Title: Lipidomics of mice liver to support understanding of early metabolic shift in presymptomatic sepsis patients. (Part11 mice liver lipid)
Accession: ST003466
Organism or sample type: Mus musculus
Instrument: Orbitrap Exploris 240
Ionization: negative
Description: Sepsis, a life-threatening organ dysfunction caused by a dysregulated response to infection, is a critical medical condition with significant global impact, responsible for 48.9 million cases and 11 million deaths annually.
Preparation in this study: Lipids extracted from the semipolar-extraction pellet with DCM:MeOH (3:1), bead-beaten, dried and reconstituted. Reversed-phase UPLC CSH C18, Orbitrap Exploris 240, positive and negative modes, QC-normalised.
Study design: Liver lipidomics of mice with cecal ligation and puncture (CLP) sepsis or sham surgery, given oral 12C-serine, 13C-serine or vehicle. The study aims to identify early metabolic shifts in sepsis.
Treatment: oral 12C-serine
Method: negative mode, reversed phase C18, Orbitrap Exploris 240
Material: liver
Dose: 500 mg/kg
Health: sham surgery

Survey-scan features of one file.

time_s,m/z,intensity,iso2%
32,711.219,1.8e5,-
32,201.802,9.2e4,-
32,779.206,4.9e4,-
33,214.849,2.5e5,-
33,216.846,2.2e5,44
33,503.162,2.0e5,-
33,377.085,1.8e5,-
33,219.950,1.5e5,-
33,617.154,8.7e4,-
34,341.109,1.2e5,-
34,387.114,6.1e4,-
34,222.856,5.9e4,-
34,243.062,2.5e5,-
34,267.073,2.4e5,-
34,378.918,2.2e5,-
34,462.879,1.4e5,-
34,500.845,1.3e5,-
34,416.883,1.1e5,-
34,249.020,1.0e5,-
34,484.871,9.8e4,-
34,316.948,9.6e4,-
34,698.789,8.6e4,-
34,652.793,8.5e4,-
34,584.806,7.7e4,-
34,364.869,7.4e4,-
34,362.941,7.3e4,-
34,736.755,6.4e4,-
34,224.856,5.9e4,-
34,766.777,5.7e4,-
34,682.815,5.7e4,-
34,446.904,5.5e4,-
34,812.772,5.4e4,-
34,598.854,4.9e4,-
35,264.934,2.6e5,-
35,310.931,2.3e5,-
35,410.866,2.2e5,-
35,326.905,2.1e5,-
35,478.853,1.7e5,-
35,332.922,1.7e5,-
35,562.815,1.6e5,-
